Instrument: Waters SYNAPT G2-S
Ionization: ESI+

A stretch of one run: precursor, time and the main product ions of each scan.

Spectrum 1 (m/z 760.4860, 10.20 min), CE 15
#m/z  height
716.463  1.000
760.485  0.690
481.388  0.511
281.049  0.488
327.250  0.488
717.468  0.442
685.772  0.349
134.831  0.325
564.204  0.325
601.507  0.325

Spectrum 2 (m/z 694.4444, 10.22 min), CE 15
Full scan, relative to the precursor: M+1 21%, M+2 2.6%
#m/z  height
694.447  1.000
406.271  0.015
584.142  0.015
678.726  0.014
374.133  0.013
579.747  0.013
621.890  0.013
574.039  0.013
209.220  0.012
478.661  0.012

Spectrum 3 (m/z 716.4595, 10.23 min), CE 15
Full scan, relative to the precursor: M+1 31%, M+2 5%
#m/z  height
716.467  1.000
681.423  0.441
716.452  0.331
388.721  0.250
647.123  0.208
673.888  0.191
560.425  0.179
537.911  0.161
554.975  0.155
118.971  0.143

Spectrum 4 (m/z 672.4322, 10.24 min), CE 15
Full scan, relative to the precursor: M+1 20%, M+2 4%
#m/z  height
672.434  1.000
600.577  0.014
525.268  0.012
501.946  0.011
316.818  0.010
635.372  0.010
600.200  0.009
482.108  0.008
143.911  0.008
548.551  0.008

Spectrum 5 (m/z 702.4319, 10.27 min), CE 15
#m/z  height
628.908  1.000
659.431  0.768
240.301  0.571
546.453  0.536
365.867  0.518
226.946  0.500
377.180  0.482
689.616  0.482
702.433  0.447
292.104  0.428

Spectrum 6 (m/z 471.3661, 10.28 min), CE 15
#m/z  height
335.053  1.000
431.240  0.825
388.035  0.700
306.210  0.650
453.134  0.550
402.088  0.500
150.090  0.475
287.192  0.425
296.858  0.375
333.772  0.350

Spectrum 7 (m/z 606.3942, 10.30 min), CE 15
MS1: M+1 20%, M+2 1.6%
#m/z  height
606.395  1.000
221.784  0.026
511.172  0.023
582.200  0.023
484.659  0.021
333.855  0.021
544.504  0.020
325.087  0.019
592.180  0.017
279.936  0.017

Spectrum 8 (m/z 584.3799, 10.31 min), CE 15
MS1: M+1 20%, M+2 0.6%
#m/z  height
584.381  1.000
428.251  0.019
549.447  0.013
569.121  0.011
564.065  0.010
557.757  0.009
492.255  0.009
402.266  0.008
446.811  0.008
421.881  0.008

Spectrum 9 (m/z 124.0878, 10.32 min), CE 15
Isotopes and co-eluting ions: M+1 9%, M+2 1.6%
#m/z  height
124.087  1.000
114.042  0.371

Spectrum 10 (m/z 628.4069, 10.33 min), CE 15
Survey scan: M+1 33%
#m/z  height
628.409  1.000
425.067  0.428
459.836  0.338
431.092  0.299
363.947  0.286
158.052  0.260
213.114  0.259
507.497  0.247
223.062  0.221
185.887  0.195

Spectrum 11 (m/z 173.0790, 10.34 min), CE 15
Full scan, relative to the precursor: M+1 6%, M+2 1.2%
#m/z  height
158.098  1.000
146.099  0.877
121.078  0.592
130.069  0.592
135.093  0.490
129.044  0.388
162.098  0.388
119.161  0.306

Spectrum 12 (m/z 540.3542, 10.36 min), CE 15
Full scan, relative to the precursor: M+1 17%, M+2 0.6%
#m/z  height
540.356  1.000
274.031  0.044
262.884  0.043
474.768  0.043
410.788  0.036
472.545  0.036
154.849  0.035
456.136  0.034
536.376  0.031
534.167  0.030

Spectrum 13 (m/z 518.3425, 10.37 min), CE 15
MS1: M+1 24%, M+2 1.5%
#m/z  height
518.343  1.000
399.147  0.039
379.246  0.036
447.085  0.033
398.747  0.021
120.064  0.020
509.761  0.020
476.123  0.019
283.263  0.019
433.937  0.019

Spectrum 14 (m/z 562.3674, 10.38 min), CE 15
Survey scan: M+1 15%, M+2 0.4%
#m/z  height
326.209  1.000
518.498  0.541
363.183  0.443
107.968  0.410
285.072  0.394
433.301  0.361
355.207  0.344
452.763  0.344
389.764  0.295
291.116  0.279

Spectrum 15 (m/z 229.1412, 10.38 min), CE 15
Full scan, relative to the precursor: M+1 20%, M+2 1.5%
#m/z  height
189.113  1.000
211.058  0.754
184.112  0.592
132.080  0.591
157.167  0.510
150.103  0.449
229.145  0.367
174.101  0.324
172.048  0.306

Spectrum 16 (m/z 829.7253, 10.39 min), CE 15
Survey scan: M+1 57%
#m/z  height
829.730  1.000
829.713  0.770
692.736  0.260
551.502  0.223
559.478  0.217
573.480  0.167
602.528  0.117
518.271  0.100
637.267  0.100
582.602  0.097

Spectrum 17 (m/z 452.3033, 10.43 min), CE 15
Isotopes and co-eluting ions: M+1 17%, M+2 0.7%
#m/z  height
413.269  1.000
239.105  0.965
378.910  0.948
452.306  0.772
333.866  0.720
188.165  0.685
276.168  0.667
238.754  0.597
282.300  0.544
197.899  0.526

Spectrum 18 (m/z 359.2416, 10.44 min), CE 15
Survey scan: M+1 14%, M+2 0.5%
#m/z  height
359.242  1.000
297.917  0.085
341.138  0.085
261.096  0.074
126.042  0.071
287.316  0.071
163.078  0.065
224.146  0.065
289.852  0.062
217.092  0.051

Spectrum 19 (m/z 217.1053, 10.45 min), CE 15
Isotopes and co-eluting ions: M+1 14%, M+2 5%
#m/z  height
137.074  1.000
217.102  0.795
217.107  0.757
150.038  0.735
176.091  0.701
152.913  0.618
177.104  0.588
164.041  0.559
115.056  0.500
142.065  0.471

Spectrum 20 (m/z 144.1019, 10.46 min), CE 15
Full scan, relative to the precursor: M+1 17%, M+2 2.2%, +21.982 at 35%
#m/z  height
115.056  1.000
101.025  0.854
144.100  0.600
107.062  0.393

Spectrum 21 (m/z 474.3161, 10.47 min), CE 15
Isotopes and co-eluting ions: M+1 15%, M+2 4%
#m/z  height
251.055  1.000
306.188  0.667
405.131  0.667
332.097  0.385

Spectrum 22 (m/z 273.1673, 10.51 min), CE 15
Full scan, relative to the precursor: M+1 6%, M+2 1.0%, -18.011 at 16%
#m/z  height
144.085  1.000
265.985  0.805
273.169  0.753
242.157  0.732
184.116  0.634
174.124  0.561
189.053  0.512
229.120  0.512
177.070  0.435
234.114  0.415

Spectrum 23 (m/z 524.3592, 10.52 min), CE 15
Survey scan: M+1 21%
#m/z  height
524.361  1.000
186.893  0.148

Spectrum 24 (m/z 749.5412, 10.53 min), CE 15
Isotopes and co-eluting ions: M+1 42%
#m/z  height
425.721  1.000
305.085  0.875
256.092  0.850
656.662  0.675
749.537  0.650
530.878  0.600
481.440  0.550
117.862  0.525
547.104  0.475

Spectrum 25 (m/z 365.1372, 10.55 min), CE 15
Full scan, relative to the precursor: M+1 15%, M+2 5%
#m/z  height
100.130  1.000
351.077  0.936
300.086  0.915
162.924  0.894
149.121  0.851
151.141  0.830
282.029  0.766
160.122  0.745
224.237  0.724
170.141  0.681

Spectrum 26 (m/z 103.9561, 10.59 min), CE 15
#m/z  height
102.596  1.000

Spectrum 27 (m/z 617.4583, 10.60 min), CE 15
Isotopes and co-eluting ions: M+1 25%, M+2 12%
#m/z  height
617.454  1.000
253.078  0.297
102.968  0.261
405.290  0.261
551.257  0.261
501.372  0.243
420.087  0.216
499.358  0.207
588.478  0.198
499.226  0.171

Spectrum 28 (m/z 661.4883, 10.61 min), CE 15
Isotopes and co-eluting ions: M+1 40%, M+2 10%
#m/z  height
247.055  1.000
406.220  0.903
495.270  0.645
165.129  0.484
391.284  0.484
654.941  0.452

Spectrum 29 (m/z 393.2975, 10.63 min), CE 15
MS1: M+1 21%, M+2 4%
#m/z  height
393.296  1.000
282.173  0.048
130.961  0.042
355.185  0.040
366.851  0.040
284.009  0.039
355.157  0.037
209.179  0.034
383.953  0.034
155.098  0.034

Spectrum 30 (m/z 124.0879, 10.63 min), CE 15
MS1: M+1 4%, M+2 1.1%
#m/z  height
124.087  1.000
107.072  0.519

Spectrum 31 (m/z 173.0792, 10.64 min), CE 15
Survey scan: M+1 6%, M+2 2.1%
#m/z  height
129.054  1.000
158.093  0.837
131.060  0.419
144.001  0.419
131.085  0.349

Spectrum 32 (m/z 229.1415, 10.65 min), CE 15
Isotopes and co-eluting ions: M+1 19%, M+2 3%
#m/z  height
148.050  1.000
174.104  0.852
100.959  0.800
156.081  0.657
211.054  0.567
180.852  0.543
148.090  0.514
147.082  0.482
143.077  0.400

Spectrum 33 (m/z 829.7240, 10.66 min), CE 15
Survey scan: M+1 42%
#m/z  height
829.723  1.000
573.480  0.094
573.491  0.088
641.528  0.069
553.304  0.064
460.432  0.060
573.535  0.060
538.488  0.048
669.619  0.042
657.494  0.038

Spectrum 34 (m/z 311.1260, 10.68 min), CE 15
#m/z  height
304.375  1.000
115.973  0.812
154.005  0.771
200.222  0.771
183.075  0.562
293.166  0.500
274.018  0.438
104.110  0.417
152.982  0.415
243.297  0.396

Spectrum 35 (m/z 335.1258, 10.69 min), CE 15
#m/z  height
268.125  1.000
171.006  0.977
105.055  0.791
120.083  0.791
180.105  0.744
174.087  0.558
320.162  0.465
214.134  0.395
135.031  0.349
214.115  0.349

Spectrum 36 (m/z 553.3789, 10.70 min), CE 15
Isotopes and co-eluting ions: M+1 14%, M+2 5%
#m/z  height
553.378  1.000
283.262  0.110
346.076  0.105
397.206  0.066
521.950  0.066
316.709  0.064
467.682  0.055
223.067  0.050
467.528  0.047

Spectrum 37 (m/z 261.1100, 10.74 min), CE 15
#m/z  height
189.188  1.000
179.121  0.933
246.220  0.733
176.144  0.622
232.178  0.578
177.128  0.489
162.100  0.422
191.001  0.422
148.083  0.375
182.199  0.355

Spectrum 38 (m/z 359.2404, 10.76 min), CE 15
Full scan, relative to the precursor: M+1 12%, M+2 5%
#m/z  height
359.241  1.000
265.849  0.186
127.954  0.182
189.121  0.182
247.134  0.182
313.323  0.130
114.114  0.126
215.989  0.126
190.046  0.123
341.392  0.119

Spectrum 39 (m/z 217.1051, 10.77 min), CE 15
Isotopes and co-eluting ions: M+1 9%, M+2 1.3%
#m/z  height
158.074  1.000
175.100  0.830
161.083  0.617
130.066  0.596
122.070  0.532
115.053  0.426
192.048  0.426
160.051  0.319
174.104  0.319
175.122  0.319

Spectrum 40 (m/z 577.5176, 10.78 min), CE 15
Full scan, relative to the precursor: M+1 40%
#m/z  height
577.516  1.000
546.819  0.516
242.855  0.485
121.099  0.402
218.796  0.361
265.142  0.351
271.244  0.309
314.337  0.237
149.141  0.227
335.008  0.217

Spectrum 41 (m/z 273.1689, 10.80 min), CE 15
#m/z  height
176.142  1.000
144.080  0.966
273.167  0.845
242.105  0.579
189.115  0.526
199.100  0.526
241.139  0.368

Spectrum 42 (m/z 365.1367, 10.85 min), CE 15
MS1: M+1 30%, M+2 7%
#m/z  height
220.155  1.000
253.228  0.711
209.850  0.679
184.894  0.536

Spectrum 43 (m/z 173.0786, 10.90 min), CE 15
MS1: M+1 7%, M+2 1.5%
#m/z  height
146.074  1.000
173.080  0.774
134.037  0.642
133.079  0.547
130.066  0.510
143.073  0.434
133.050  0.415
144.077  0.383
159.092  0.366
146.094  0.340

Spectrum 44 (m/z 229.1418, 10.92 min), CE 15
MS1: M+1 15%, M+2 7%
#m/z  height
174.066  1.000
229.144  0.953
150.077  0.721
131.073  0.698
174.103  0.674
188.134  0.582
215.164  0.535
144.080  0.442
162.100  0.442
172.073  0.442

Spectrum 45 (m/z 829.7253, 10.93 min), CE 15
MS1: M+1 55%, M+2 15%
#m/z  height
829.728  1.000
573.494  0.213
355.067  0.139
552.509  0.128
496.361  0.114
800.852  0.110
525.447  0.085
443.267  0.082
553.589  0.082
619.607  0.078

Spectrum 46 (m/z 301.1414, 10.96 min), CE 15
#m/z  height
146.097  1.000
157.079  0.760
204.135  0.760
204.174  0.757
109.868  0.587

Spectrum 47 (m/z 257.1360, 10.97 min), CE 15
#m/z  height
157.086  1.000
198.243  1.000
150.119  0.834
180.084  0.800
136.977  0.600
156.080  0.600
229.993  0.600
106.068  0.560

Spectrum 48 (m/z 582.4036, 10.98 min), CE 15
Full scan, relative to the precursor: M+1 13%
#m/z  height
582.402  1.000
135.083  0.061
564.160  0.061
340.360  0.043
124.849  0.036
476.878  0.034

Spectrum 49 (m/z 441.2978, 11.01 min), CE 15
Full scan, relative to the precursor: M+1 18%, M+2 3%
#m/z  height
335.930  1.000
329.004  0.970
166.086  0.879
351.728  0.849
372.032  0.849
345.328  0.561
441.299  0.561
295.926  0.515
355.855  0.515
367.311  0.500

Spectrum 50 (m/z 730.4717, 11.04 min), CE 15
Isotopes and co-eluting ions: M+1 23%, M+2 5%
#m/z  height
730.469  1.000
358.054  0.324
323.105  0.315
537.114  0.315
640.250  0.259
688.593  0.231
227.196  0.222
133.089  0.213
363.238  0.213
426.328  0.204

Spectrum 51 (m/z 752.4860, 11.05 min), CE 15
#m/z  height
565.380  1.000
427.056  0.853
687.551  0.794
335.121  0.765
331.188  0.647
337.105  0.559
752.489  0.559
538.212  0.500
269.778  0.471
184.892  0.441

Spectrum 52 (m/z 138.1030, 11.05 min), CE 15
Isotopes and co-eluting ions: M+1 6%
#m/z  height
122.072  1.000

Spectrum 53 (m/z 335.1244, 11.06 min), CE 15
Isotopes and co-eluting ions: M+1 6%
#m/z  height
131.075  1.000
265.722  0.762
149.135  0.714

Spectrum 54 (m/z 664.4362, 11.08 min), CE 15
#m/z  height
664.432  1.000
664.446  0.375
602.238  0.125
309.899  0.092
125.114  0.058
377.216  0.058
536.745  0.058
522.358  0.052
375.460  0.050
624.259  0.050

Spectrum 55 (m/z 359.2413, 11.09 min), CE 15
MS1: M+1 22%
#m/z  height
359.241  1.000
149.134  0.059
229.074  0.054
160.111  0.049
254.906  0.047
344.120  0.042
344.064  0.039
101.137  0.037

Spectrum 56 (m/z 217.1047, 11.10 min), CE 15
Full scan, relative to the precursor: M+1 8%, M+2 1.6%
#m/z  height
149.109  1.000
160.093  0.742
146.085  0.709
128.062  0.613

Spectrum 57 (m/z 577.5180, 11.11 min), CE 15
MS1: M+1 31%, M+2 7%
#m/z  height
577.521  1.000
428.720  0.175
477.483  0.170
485.024  0.160
137.131  0.159
463.322  0.150
249.027  0.139
290.017  0.134
386.080  0.103
329.083  0.098

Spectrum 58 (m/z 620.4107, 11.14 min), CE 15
#m/z  height
620.409  1.000
410.389  0.095
617.025  0.058
583.334  0.050
585.921  0.050
184.208  0.044
525.287  0.044
353.922  0.043
485.345  0.041
539.315  0.037

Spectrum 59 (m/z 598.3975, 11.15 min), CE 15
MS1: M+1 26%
#m/z  height
598.394  1.000
485.298  0.070
466.720  0.067
534.228  0.067
372.318  0.058
509.291  0.054
511.894  0.052
590.855  0.047
344.074  0.043
276.284  0.041

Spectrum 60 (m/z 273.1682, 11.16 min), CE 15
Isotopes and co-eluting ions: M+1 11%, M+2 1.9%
#m/z  height
246.188  1.000
109.075  0.638
161.115  0.617
190.094  0.617
142.081  0.447
189.089  0.404
200.142  0.362
132.080  0.340
159.096  0.298
